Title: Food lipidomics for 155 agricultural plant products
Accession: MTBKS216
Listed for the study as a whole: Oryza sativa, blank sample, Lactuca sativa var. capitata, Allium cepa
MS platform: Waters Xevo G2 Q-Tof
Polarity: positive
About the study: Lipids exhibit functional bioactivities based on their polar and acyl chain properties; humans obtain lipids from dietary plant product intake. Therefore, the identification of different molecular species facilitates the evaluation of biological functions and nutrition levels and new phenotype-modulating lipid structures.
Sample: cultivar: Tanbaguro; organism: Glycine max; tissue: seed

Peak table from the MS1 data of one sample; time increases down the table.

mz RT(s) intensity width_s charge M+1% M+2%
987.7658 632 6.9e2 7 - - -
876.7899 634 1.1e3 19 - - -
1015.9346 635 1.7e3 13 - - -
908.8673 635 1.6e3 9 1 71 -
449.3363 635 1.1e3 14 - - -
895.7532 635 1.1e3 11 - - -
904.8286 635 8.6e2 21 - - -
1042.9289 635 6.3e2 7 - - -
371.3207 635 5.5e2 8 - - -
932.8379 637 9.7e2 8 - - -
715.4957 637 6.1e2 23 - - -
211.1342 637 5.9e2 69 - - -
228.1991 638 1.6e3 31 - - -
950.8827 638 6.4e2 12 - - -
977.9270 640 1.9e3 9 - - -
1004.9241 640 1.9e3 14 - - -
1016.9235 640 1.2e3 19 - - -
950.8720 640 7.1e2 13 - - -
478.3802 641 6.3e2 10 - - -
1091.0073 641 6.1e2 14 - - -
1017.9576 641 5.5e2 16 - - -
1004.8870 643 2.0e3 12 - - -
875.7866 643 1.1e3 30 - - -
169.0882 643 9.4e2 23 - - -
1040.9426 645 1.4e3 11 - - -
962.0472 645 1.0e3 10 - - -
1034.9265 645 8.0e2 9 - - -
962.7047 645 6.2e2 10 - - -
1079.0000 645 5.9e2 9 - - -
1044.9300 645 5.4e2 12 1 103 -
899.7923 647 1.4e3 29 - - -
1077.9772 647 1.1e3 16 - - -
1091.9815 647 8.0e2 9 - - -
903.8368 649 1.1e3 19 - - -
1117.0110 651 8.0e2 9 1 46 -
193.1466 651 6.8e2 11 - - -
1057.9471 652 1.8e3 10 1 54 -
1056.9417 652 1.4e3 9 - - -
994.8900 653 9.6e2 5 - - -
420.3214 656 1.3e3 33 - - -
953.8476 656 1.1e3 9 - - -
237.1756 656 6.6e2 9 - - -
1024.9292 656 5.9e2 8 - - -
1018.9533 656 5.6e2 6 - - -
950.9216 657 1.7e3 12 1 45 -
898.8102 657 9.5e2 9 - - -
155.1111 657 6.1e2 45 - - -
309.2329 657 5.7e2 23 - - -
155.1061 658 8.0e2 7 - - -
981.8744 658 6.7e2 9 - - -
1045.9736 658 5.4e2 7 - - -
1018.9098 660 1.2e3 8 - - -
199.1705 660 1.0e3 16 - - -
875.7725 660 7.3e2 12 - - -
229.1440 660 6.2e2 12 - - -
1026.9429 661 1.2e3 6 - - -
901.7818 661 1.2e3 12 - - -
1033.8592 661 9.1e2 7 - - -
996.8525 661 7.3e2 10 - - -
183.1004 661 6.3e2 10 - - -
719.4588 661 6.1e2 9 - - -
279.1610 661 1.8e3 9 - - -
1054.9403 661 1.3e3 9 1 47 -
1034.8621 661 1.1e3 7 - - -
902.7765 661 1.1e3 13 - - -
690.4943 661 6.4e2 5 - - -
392.2869 662 2.0e3 87 - - -
1091.0115 662 8.7e2 7 - - -
429.3738 662 6.9e2 15 - - -
874.7881 664 1.5e3 23 1 64 -
995.8291 664 1.5e3 9 - - -
1044.9442 664 8.9e2 12 1 28 -
169.0859 664 8.9e2 10 - - -
872.7879 664 8.4e2 8 - - -
897.7652 664 1.9e3 12 - - -
872.7585 664 1.4e3 4 - - -
237.1717 665 5.7e2 7 - - -
251.1864 666 1.5e3 61 - - -
115.0729 666 8.3e2 7 - - -
1070.9403 666 7.7e2 5 - - -
130.1598 666 6.4e2 12 - - -
1022.8435 666 6.2e2 7 - - -
1042.9706 667 1.6e3 7 - - -
1021.8556 667 9.6e2 7 - - -
877.8062 667 5.9e2 12 - - -
114.0939 667 5.6e2 8 - - -
962.7041 667 5.5e2 7 - - -
429.3821 667 5.4e2 10 - - -
392.2902 669 1.8e3 7 - - -
969.8796 669 1.7e3 8 - - -
937.8774 669 6.5e2 6 - - -
293.1881 669 5.5e2 10 - - -
1042.9301 669 1.6e3 3 - - -
901.8002 669 1.5e3 6 - - -
399.3466 669 1.4e3 13 - - -
936.8918 669 1.2e3 8 - - -
690.5033 669 7.3e2 20 - - -
848.7638 669 5.6e2 38 - - -
1128.0642 671 1.7e3 6 1 39 -
876.7918 671 1.1e3 15 - - -
